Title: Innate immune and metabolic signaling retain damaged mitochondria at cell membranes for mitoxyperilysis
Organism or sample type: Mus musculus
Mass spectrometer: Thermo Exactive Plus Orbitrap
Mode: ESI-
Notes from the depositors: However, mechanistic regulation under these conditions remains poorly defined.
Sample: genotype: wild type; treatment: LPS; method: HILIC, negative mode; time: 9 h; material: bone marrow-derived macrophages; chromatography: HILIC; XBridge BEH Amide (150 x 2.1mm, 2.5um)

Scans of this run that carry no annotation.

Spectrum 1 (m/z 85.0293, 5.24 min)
<pre>
85.029  999
</pre>

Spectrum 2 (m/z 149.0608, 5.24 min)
<pre>
105.071  999
149.061  979
</pre>

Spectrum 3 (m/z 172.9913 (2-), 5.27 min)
<pre>
57.034  9
59.013  32
71.050  29
73.029  36
79.957  76
85.066  11
93.034  25
96.960  9
99.045  142
99.935  7
109.029  10
109.066  10
111.082  37
115.040  9
127.077  9
127.113  97
129.056  14
129.092  50
143.071  9
155.072  8
155.108  14
172.992  999
</pre>

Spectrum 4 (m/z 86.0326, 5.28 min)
<pre>
86.033  999
</pre>

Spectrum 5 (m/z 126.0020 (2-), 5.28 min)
<pre>
50.003  49
56.980  999
57.975  537
83.991  357
126.002  322
</pre>

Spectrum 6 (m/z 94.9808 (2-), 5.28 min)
<pre>
76.970  7
79.957  311
94.981  999
</pre>

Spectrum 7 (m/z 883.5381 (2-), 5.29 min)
<pre>
78.959  282
96.970  90
152.996  304
205.196  21
223.001  145
241.012  679
255.233  38
259.022  77
259.243  69
281.249  999
283.264  35
297.038  61
303.233  609
315.049  46
417.242  43
579.295  35
</pre>

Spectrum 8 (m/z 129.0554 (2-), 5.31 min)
<pre>
85.029  999
</pre>

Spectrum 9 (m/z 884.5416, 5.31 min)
<pre>
78.959  466
96.970  151
152.996  480
153.999  32
223.001  204
241.012  999
242.015  140
255.233  60
256.236  30
259.022  110
259.243  76
260.246  46
281.249  975
282.252  595
283.264  105
297.038  84
303.233  600
304.237  379
315.049  61
417.241  37
418.245  29
580.299  34
</pre>

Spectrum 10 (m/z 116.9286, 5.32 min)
<pre>
71.050  14
73.029  26
87.045  11
99.926  108
116.929  999
</pre>

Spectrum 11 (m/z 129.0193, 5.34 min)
<pre>
85.029  999
129.020  108
</pre>

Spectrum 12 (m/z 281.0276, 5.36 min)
<pre>
85.029  697
129.020  999
151.001  27
</pre>

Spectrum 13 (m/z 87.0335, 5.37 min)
<pre>
87.009  99
87.034  999
87.036  185
87.045  923
</pre>

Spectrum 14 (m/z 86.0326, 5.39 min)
<pre>
79.881  6
83.890  6
86.033  999
</pre>

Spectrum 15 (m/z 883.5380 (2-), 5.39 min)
<pre>
78.959  295
96.970  92
152.996  336
205.196  22
223.001  151
241.012  711
255.233  95
259.022  84
259.243  72
281.249  999
283.264  51
297.038  67
303.233  597
315.049  47
329.249  48
417.242  44
579.295  37
</pre>

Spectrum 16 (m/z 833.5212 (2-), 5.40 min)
<pre>
78.959  292
96.970  88
152.996  394
223.002  173
241.012  753
253.217  981
255.233  220
259.022  82
279.233  262
281.249  999
282.252  20
297.038  81
315.049  39
417.242  54
579.295  41
833.522  26
</pre>

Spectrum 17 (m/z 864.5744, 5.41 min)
<pre>
78.959  384
96.970  89
152.996  427
153.999  40
223.002  224
224.005  28
241.012  812
242.016  151
243.016  59
259.023  79
281.249  999
282.252  766
283.265  707
284.268  493
297.038  90
298.042  26
315.049  48
419.258  42
420.260  40
581.311  33
582.312  53
864.569  42
</pre>

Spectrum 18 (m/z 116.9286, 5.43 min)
<pre>
71.050  9
73.029  30
99.926  109
116.929  999
</pre>

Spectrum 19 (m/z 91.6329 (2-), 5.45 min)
<pre>
50.884  853
59.738  999
61.763  887
64.861  920
66.203  952
69.849  954
75.265  926
84.789  929
</pre>

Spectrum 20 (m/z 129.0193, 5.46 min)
<pre>
85.029  999
129.020  107
</pre>

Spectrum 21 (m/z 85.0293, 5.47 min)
<pre>
85.029  999
</pre>

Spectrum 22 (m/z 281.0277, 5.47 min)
<pre>
85.029  674
129.019  999
151.001  24
</pre>

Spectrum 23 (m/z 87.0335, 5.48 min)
<pre>
51.008  7
70.927  8
87.034  999
87.036  160
</pre>

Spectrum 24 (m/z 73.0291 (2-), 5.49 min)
<pre>
55.018  105
73.029  999
76.768  7
83.013  6
</pre>

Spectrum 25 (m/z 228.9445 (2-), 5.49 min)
<pre>
84.939  84
91.055  34
98.954  43
99.009  29
99.926  144
100.934  166
110.954  112
116.929  999
122.955  64
138.949  157
140.965  287
166.944  473
182.940  44
184.955  242
210.934  57
228.945  33
</pre>

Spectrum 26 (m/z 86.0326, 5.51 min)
<pre>
86.033  999
</pre>

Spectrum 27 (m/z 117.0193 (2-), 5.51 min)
<pre>
71.050  52
73.029  223
99.926  999
117.019  59
</pre>

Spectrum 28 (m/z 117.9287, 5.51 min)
<pre>
74.032  8
100.926  101
117.929  999
</pre>

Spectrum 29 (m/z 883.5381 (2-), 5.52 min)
<pre>
64.992  23
78.959  298
91.633  23
96.970  81
152.996  345
205.197  26
223.001  145
241.012  774
255.233  139
259.022  90
259.243  77
281.249  999
283.264  88
297.038  61
303.233  585
315.049  55
329.249  65
417.242  31
579.296  44
</pre>

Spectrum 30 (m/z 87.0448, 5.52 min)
<pre>
77.911  10
82.936  11
87.045  999
</pre>

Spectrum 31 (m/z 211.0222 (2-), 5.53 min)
<pre>
80.996  20
85.029  924
110.954  74
129.020  999
136.988  45
138.949  93
139.077  77
151.001  105
166.944  113
167.108  28
174.637  22
176.173  22
184.955  27
192.614  21
</pre>

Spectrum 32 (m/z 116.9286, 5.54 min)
<pre>
73.029  22
99.926  111
116.929  999
</pre>

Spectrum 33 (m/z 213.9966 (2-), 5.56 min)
<pre>
61.988  152
85.029  837
129.019  999
</pre>

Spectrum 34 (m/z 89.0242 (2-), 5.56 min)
<pre>
52.574  13
87.028  19
89.024  999
91.634  22
103.536  18
105.013  16
107.183  16
109.735  18
</pre>

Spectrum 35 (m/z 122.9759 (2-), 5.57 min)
<pre>
64.970  12
79.957  541
91.633  58
94.981  488
122.976  999
</pre>

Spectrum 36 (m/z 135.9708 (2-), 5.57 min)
<pre>
79.957  6
80.965  61
105.961  20
109.942  172
135.971  999
</pre>

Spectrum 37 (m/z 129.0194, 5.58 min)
<pre>
85.029  999
129.019  115
</pre>

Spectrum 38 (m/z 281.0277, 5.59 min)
<pre>
85.029  701
129.019  999
151.001  25
</pre>

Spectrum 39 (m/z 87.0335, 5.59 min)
<pre>
52.073  14
54.958  14
87.034  999
87.036  172
</pre>

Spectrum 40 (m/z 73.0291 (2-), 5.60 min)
<pre>
50.023  8
50.520  8
55.018  93
63.139  8
68.594  11
73.029  999
</pre>

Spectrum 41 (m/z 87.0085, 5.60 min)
<pre>
83.890  47
87.009  999
</pre>

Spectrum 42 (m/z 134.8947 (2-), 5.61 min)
<pre>
99.926  10
134.895  999
</pre>

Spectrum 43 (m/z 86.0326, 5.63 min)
<pre>
86.033  999
</pre>

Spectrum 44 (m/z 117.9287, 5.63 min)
<pre>
100.926  97
117.929  999
</pre>

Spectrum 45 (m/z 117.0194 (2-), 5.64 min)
<pre>
73.029  175
99.926  999
</pre>

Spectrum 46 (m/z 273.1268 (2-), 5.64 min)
<pre>
63.693  26
73.715  24
83.339  28
85.629  24
91.634  23
95.666  23
96.960  999
97.909  24
98.149  28
110.395  27
113.005  23
115.962  23
151.934  27
160.089  27
181.234  27
192.689  25
225.923  31
273.127  548
291.655  29
449.294  393
450.295  37
476.044  35
</pre>

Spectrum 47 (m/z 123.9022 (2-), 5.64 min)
<pre>
79.957  6
91.632  7
123.902  999
</pre>

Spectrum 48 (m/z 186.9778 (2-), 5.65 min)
<pre>
85.029  815
125.097  37
129.020  999
</pre>

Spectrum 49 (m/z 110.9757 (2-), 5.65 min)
<pre>
67.019  61
79.957  85
80.965  7
95.935  8
95.952  28
110.976  999
</pre>

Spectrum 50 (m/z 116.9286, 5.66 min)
<pre>
73.029  18
99.926  105
116.929  999
</pre>

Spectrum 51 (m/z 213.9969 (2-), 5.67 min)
<pre>
61.988  164
85.029  805
129.020  999
</pre>

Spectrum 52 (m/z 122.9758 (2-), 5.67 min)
<pre>
79.957  574
94.981  527
122.976  999
</pre>

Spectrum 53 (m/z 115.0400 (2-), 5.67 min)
<pre>
71.014  703
71.050  999
97.030  154
97.931  233
115.040  751
</pre>

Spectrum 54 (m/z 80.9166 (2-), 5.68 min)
<pre>
80.917  999
80.965  51
</pre>

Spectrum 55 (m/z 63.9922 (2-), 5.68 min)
<pre>
63.962  26
63.992  999
</pre>

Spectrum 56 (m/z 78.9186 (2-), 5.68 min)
<pre>
63.962  32
78.919  999
</pre>

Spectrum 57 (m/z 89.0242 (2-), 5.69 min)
<pre>
60.574  23
61.471  23
65.136  34
65.254  27
66.951  31
72.640  28
78.582  26
80.344  28
86.360  27
89.024  999
96.395  27
106.300  29
</pre>

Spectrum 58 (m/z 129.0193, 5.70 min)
<pre>
85.029  999
129.019  113
</pre>

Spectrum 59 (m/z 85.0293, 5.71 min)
<pre>
85.029  999
</pre>

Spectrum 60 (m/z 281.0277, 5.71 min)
<pre>
85.029  647
129.020  999
151.001  24
</pre>

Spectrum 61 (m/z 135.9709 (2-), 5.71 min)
<pre>
79.957  8
80.965  63
105.961  31
109.942  143
135.971  999
</pre>

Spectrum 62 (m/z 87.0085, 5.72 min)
<pre>
53.934  94
73.919  94
87.009  999
</pre>

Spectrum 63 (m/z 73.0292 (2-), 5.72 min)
<pre>
55.018  131
59.126  21
61.446  18
70.293  17
73.029  999
75.154  22
75.845  19
83.409  22
86.818  20
89.852  20
</pre>
